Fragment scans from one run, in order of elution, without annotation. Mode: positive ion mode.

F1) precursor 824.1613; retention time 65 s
132.1005 = 13
188.1067 = 5
203.0504 = 12
203.1416 = 33
282.1334 = 9
378.0775 = 5
622.0251 = 100
623.0321 = 7
644.0211 = 9

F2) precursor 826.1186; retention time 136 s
146.0600 = 4
159.0883 = 3
188.0704 = 59
189.0747 = 11
205.0964 = 24
206.0977 = 5
622.0264 = 100
623.0320 = 16

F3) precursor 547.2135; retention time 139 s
84.0771 = 6
127.0544 = 4
129.0991 = 5
144.0885 = 4
146.0589 = 8
147.0679 = 4
188.0694 = 100
189.0736 = 19
205.0965 = 16
249.0765 = 4

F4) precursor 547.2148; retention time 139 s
110.0747 = 6
146.0610 = 7
186.0942 = 6
188.0710 = 100
189.0724 = 13
205.0971 = 14
213.0799 = 5
237.0912 = 6
301.1224 = 5
355.0756 = 5

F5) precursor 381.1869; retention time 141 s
110.0685 = 7
132.1042 = 6
136.0621 = 25
148.0612 = 21
162.0768 = 37
188.0562 = 45
192.0506 = 56
206.0664 = 17
234.0609 = 19
252.0724 = 100

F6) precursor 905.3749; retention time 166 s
203.1099 = 10
227.0975 = 26
328.1471 = 9
346.1231 = 14
354.1807 = 8
364.1397 = 8
417.2133 = 12
461.1878 = 100
462.1844 = 21
905.3663 = 18

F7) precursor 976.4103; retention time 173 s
104.0532 = 6
203.1038 = 10
346.1206 = 14
443.1813 = 12
446.1933 = 6
532.2255 = 100
533.2269 = 34
534.2261 = 7
772.3425 = 8
976.4147 = 13

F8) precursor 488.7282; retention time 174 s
120.0803 = 100
121.0850 = 10
175.1182 = 10
177.1012 = 20
191.1188 = 17
219.1117 = 9
255.1451 = 25
276.1326 = 40
343.2085 = 32
458.2365 = 17

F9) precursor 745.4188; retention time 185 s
136.0751 = 3
147.0782 = 4
243.1300 = 3
244.1335 = 7
248.1289 = 3
253.1646 = 10
269.1622 = 3
399.2338 = 6
617.3611 = 5
745.4195 = 100

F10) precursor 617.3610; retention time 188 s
136.0792 = 31
147.0744 = 30
156.0783 = 32
185.0964 = 28
225.1241 = 32
244.1344 = 49
253.1643 = 45
265.1150 = 26
399.2365 = 26
617.3631 = 100

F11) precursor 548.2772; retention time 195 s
86.0964 = 25
110.0718 = 24
129.1031 = 66
136.0751 = 39
156.0771 = 100
173.1278 = 25
201.1252 = 35
227.1011 = 30
244.1291 = 32
255.1467 = 38

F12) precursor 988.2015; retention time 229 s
130.0500 = 15
147.0746 = 58
148.0794 = 9
211.1434 = 10
246.1444 = 43
310.2147 = 23
456.2788 = 100
457.2872 = 20
986.4637 = 9
988.1933 = 13

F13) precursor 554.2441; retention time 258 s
101.0647 = 6
120.0762 = 7
126.0239 = 14
183.1471 = 6
500.2234 = 11
518.2294 = 14
536.2377 = 31
537.2396 = 16
538.2385 = 10
554.2432 = 100

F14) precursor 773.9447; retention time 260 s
126.0225 = 5
355.2640 = 4
462.2664 = 20
463.2682 = 7
480.2785 = 100
481.2786 = 27
482.2825 = 10
498.2893 = 26
499.2926 = 10
516.2968 = 11

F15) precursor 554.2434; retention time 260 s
148.0044 = 11
208.0668 = 6
217.1303 = 7
337.2451 = 7
518.2179 = 17
519.2188 = 6
536.2411 = 39
537.2343 = 13
538.2354 = 6
554.2466 = 100

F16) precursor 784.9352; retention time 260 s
244.1331 = 11
279.1311 = 11
462.2616 = 19
480.2747 = 100
481.2829 = 41
498.2810 = 29
516.2925 = 16
533.3247 = 14
538.2826 = 81
539.2739 = 14

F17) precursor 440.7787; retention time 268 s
134.0368 = 2
145.0302 = 13
177.0556 = 100
178.0585 = 13
183.1477 = 3
211.1425 = 2
229.1549 = 8
248.1260 = 2
265.1549 = 15
317.1950 = 3

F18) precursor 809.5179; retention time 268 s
104.0532 = 10
145.0515 = 13
298.1663 = 10
494.3436 = 9
526.3192 = 100
527.3236 = 15
563.3552 = 10
581.3602 = 49
582.3726 = 16
809.5076 = 59

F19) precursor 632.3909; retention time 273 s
110.0715 = 5
229.1552 = 100
230.1600 = 10
314.2001 = 9
316.1829 = 12
426.2784 = 6
512.2881 = 10
526.3166 = 8
608.3422 = 5
625.3690 = 16

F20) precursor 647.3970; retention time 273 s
120.0770 = 10
185.0893 = 10
200.1065 = 10
200.1342 = 8
229.1549 = 100
230.1267 = 8
230.1646 = 9
298.1767 = 23
316.1885 = 9
526.3239 = 8

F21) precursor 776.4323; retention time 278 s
337.2512 = 13
462.2663 = 100
463.2697 = 44
464.2711 = 16
480.2773 = 87
481.2784 = 20
498.2892 = 82
499.2930 = 22
500.2842 = 12
516.2980 = 45

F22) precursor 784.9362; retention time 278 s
337.2538 = 18
462.2637 = 70
463.2636 = 16
480.2813 = 41
481.2871 = 13
498.2919 = 41
516.2968 = 10
519.3055 = 10
538.2874 = 100
539.2800 = 12

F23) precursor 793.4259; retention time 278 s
462.2671 = 100
463.2545 = 12
480.2720 = 40
481.2847 = 18
482.2828 = 14
498.2901 = 18
499.2949 = 17
516.3044 = 27
538.2848 = 28
539.2893 = 22

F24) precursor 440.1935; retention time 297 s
145.0281 = 22
177.0545 = 100
178.0592 = 24
265.1553 = 5
291.1301 = 7
293.0763 = 7
307.0947 = 11
325.1081 = 15
326.1122 = 13
351.0899 = 7

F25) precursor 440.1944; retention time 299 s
105.0695 = 7
145.0286 = 38
156.0360 = 8
177.0544 = 100
178.0598 = 11
202.0587 = 6
249.1622 = 6
291.1340 = 9
325.1080 = 25
351.0870 = 15

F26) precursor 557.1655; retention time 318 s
108.0312 = 3
145.0286 = 20
150.0564 = 5
169.0514 = 19
177.0547 = 100
178.0579 = 10
179.0611 = 4
201.1145 = 4
225.1725 = 3
442.2820 = 3

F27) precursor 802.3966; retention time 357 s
220.0386 = 21
268.0560 = 5
286.0724 = 6
337.2730 = 100
338.2726 = 23
448.1194 = 5
556.3038 = 6
604.3456 = 4
605.3291 = 4
766.3718 = 4

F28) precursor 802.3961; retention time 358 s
153.0801 = 6
220.0363 = 35
250.0415 = 8
337.2734 = 100
338.2736 = 14
339.2827 = 6
437.1905 = 18
490.2836 = 7
556.2982 = 19
766.3680 = 8

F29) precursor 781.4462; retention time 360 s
119.0809 = 5
184.0729 = 4
326.1748 = 5
365.2220 = 10
367.2452 = 32
368.2522 = 6
369.1693 = 6
437.1918 = 100
438.1970 = 38
439.2020 = 7

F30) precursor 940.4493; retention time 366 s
152.0707 = 25
220.0367 = 9
313.2725 = 23
454.2890 = 12
514.2931 = 13
532.3016 = 100
533.3068 = 29
562.3110 = 19
580.3265 = 24
940.4459 = 8

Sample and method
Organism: Mus musculus
Instrument: maXis
Study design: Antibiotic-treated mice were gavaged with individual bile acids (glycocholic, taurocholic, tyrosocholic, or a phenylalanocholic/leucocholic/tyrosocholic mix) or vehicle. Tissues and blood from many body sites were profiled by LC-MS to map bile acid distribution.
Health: healthy
Extract: methanol-water (7:3)
Treatment: gavage of Taurocholic acid
Method: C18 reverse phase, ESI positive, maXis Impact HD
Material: stomach
Background: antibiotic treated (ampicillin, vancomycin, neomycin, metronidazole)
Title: Antibiotic Mice All Tissue
